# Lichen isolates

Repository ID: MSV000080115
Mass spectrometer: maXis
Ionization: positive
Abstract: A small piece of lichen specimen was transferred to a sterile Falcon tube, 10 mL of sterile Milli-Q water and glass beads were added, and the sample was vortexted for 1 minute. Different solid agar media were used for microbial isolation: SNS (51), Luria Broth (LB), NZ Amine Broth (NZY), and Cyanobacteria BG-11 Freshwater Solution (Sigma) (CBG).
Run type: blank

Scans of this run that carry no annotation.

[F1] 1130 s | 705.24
129.98 | 10
158.96 | 31
179.18 | 9
184.65 | 9
217.10 | 8
226.95 | 42
294.96 | 9
300.90 | 9
353.07 | 8
362.92 | 11
430.91 | 42
431.93 | 14
498.91 | 10
512.23 | 9
566.89 | 14
634.86 | 13
634.91 | 11
705.47 | 100

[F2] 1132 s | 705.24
103.05 | 6
158.96 | 13
186.62 | 6
226.95 | 48
362.93 | 18
430.91 | 21
431.92 | 11
432.69 | 6
437.20 | 9
522.11 | 7
566.88 | 6
573.12 | 6
588.83 | 6
592.05 | 6
686.14 | 6
702.52 | 6
705.33 | 6
705.47 | 100

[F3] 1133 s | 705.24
60.18 | 14
107.96 | 13
158.96 | 16
184.89 | 13
226.95 | 48
227.95 | 14
277.18 | 15
294.94 | 12
349.31 | 12
362.93 | 25
430.91 | 60
487.41 | 13
498.90 | 35
561.59 | 12
568.87 | 13
572.44 | 12
702.54 | 13
705.48 | 100

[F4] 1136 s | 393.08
121.26 | 6
138.59 | 6
158.96 | 7
222.90 | 6
226.95 | 10
228.91 | 6
258.49 | 8
310.08 | 6
323.20 | 6
326.25 | 7
328.07 | 8
339.82 | 8
343.51 | 6
361.20 | 8
373.08 | 7
387.30 | 9
389.25 | 7
393.21 | 100

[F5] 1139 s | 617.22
218.11 | 7
226.94 | 11
333.29 | 8
337.15 | 7
339.91 | 7
401.93 | 7
482.78 | 8
499.63 | 8
561.88 | 7
599.53 | 8
613.35 | 7
614.91 | 9
615.36 | 8
615.57 | 7
615.65 | 7
617.04 | 7
617.43 | 100
617.56 | 10

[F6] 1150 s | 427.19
46.62 | 8
58.41 | 6
158.96 | 6
181.24 | 6
221.14 | 7
226.95 | 40
274.12 | 8
277.22 | 6
293.17 | 6
294.93 | 6
312.29 | 6
326.66 | 7
360.99 | 6
385.23 | 8
387.11 | 7
424.34 | 8
427.02 | 7
427.34 | 100

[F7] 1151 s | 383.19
159.41 | 6
159.96 | 4
173.09 | 4
197.02 | 4
223.29 | 5
259.75 | 4
262.98 | 4
279.19 | 4
290.18 | 5
317.21 | 7
318.18 | 5
321.07 | 4
343.13 | 5
374.33 | 5
381.24 | 4
382.96 | 4
383.22 | 5
383.31 | 100

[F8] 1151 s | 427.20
153.38 | 8
166.65 | 10
226.95 | 63
269.11 | 8
281.14 | 8
307.66 | 8
351.31 | 9
355.25 | 8
355.88 | 10
364.45 | 8
364.59 | 8
365.87 | 9
373.45 | 10
385.25 | 14
388.69 | 9
424.79 | 9
425.21 | 8
427.34 | 100

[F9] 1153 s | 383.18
78.34 | 8
84.98 | 6
161.26 | 8
168.84 | 6
172.12 | 6
226.94 | 7
273.09 | 6
277.34 | 6
287.03 | 7
333.12 | 6
340.96 | 7
381.30 | 6
383.23 | 5
383.31 | 100

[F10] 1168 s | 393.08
57.83 | 6
132.94 | 4
171.72 | 5
179.07 | 5
188.07 | 5
204.62 | 4
226.95 | 5
228.04 | 5
279.15 | 4
288.09 | 4
329.25 | 4
338.41 | 6
366.99 | 4
378.50 | 4
391.18 | 9
393.21 | 100
393.30 | 5
393.35 | 5

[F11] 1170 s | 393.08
53.76 | 6
110.28 | 6
134.19 | 5
175.95 | 5
190.23 | 6
226.95 | 6
251.30 | 7
291.75 | 6
327.45 | 5
338.55 | 5
341.06 | 6
361.38 | 7
363.19 | 5
391.25 | 5
391.28 | 5
392.82 | 6
393.21 | 100
393.37 | 6

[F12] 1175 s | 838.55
158.96 | 10
159.97 | 9
173.09 | 8
183.30 | 8
184.17 | 9
194.69 | 8
226.95 | 100
228.96 | 15
281.13 | 9
362.93 | 11
421.37 | 8
430.92 | 14
430.97 | 9
566.89 | 26
634.88 | 13
702.86 | 19
770.87 | 10
838.83 | 8

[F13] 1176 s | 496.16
140.30 | 11
158.96 | 26
215.09 | 11
217.10 | 10
226.95 | 100
227.95 | 11
232.99 | 12
258.15 | 11
260.11 | 12
362.92 | 32
369.24 | 10
428.97 | 13
430.92 | 22
439.16 | 13
474.27 | 11
493.42 | 10
494.53 | 14
496.33 | 66

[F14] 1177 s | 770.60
176.94 | 10
226.95 | 100
254.95 | 10
260.61 | 10
294.94 | 15
332.99 | 11
362.92 | 19
416.69 | 13
430.91 | 34
445.18 | 11
498.89 | 20
552.85 | 12
566.88 | 20
701.04 | 13
702.87 | 15
703.86 | 13
768.54 | 11
770.20 | 11

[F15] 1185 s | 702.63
64.92 | 7
118.10 | 9
122.15 | 8
158.96 | 31
226.95 | 92
265.96 | 7
278.37 | 7
294.94 | 9
359.23 | 7
362.93 | 26
430.92 | 100
431.92 | 21
498.90 | 11
566.89 | 16
634.87 | 9
635.89 | 8
700.41 | 9
702.85 | 8

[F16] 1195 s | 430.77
50.94 | 5
55.75 | 4
72.65 | 4
90.98 | 4
113.90 | 4
113.92 | 4
118.52 | 4
149.37 | 4
152.35 | 4
158.96 | 24
222.88 | 4
226.95 | 100
227.96 | 5
251.64 | 4
280.30 | 4
300.96 | 4
362.92 | 13
428.30 | 6

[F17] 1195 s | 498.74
123.28 | 6
158.96 | 23
170.96 | 5
185.52 | 6
189.96 | 6
193.01 | 5
210.16 | 5
216.98 | 5
223.33 | 5
226.95 | 100
226.99 | 6
294.94 | 8
362.93 | 25
363.92 | 7
431.91 | 9
437.12 | 5
496.32 | 6
496.82 | 7

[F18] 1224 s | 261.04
112.06 | 5
156.98 | 4
168.92 | 5
173.88 | 5
183.10 | 4
192.85 | 4
194.98 | 5
202.90 | 4
207.88 | 12
224.60 | 4
227.89 | 4
232.05 | 5
236.43 | 6
236.94 | 4
238.92 | 5
238.94 | 6
246.15 | 4
261.13 | 100
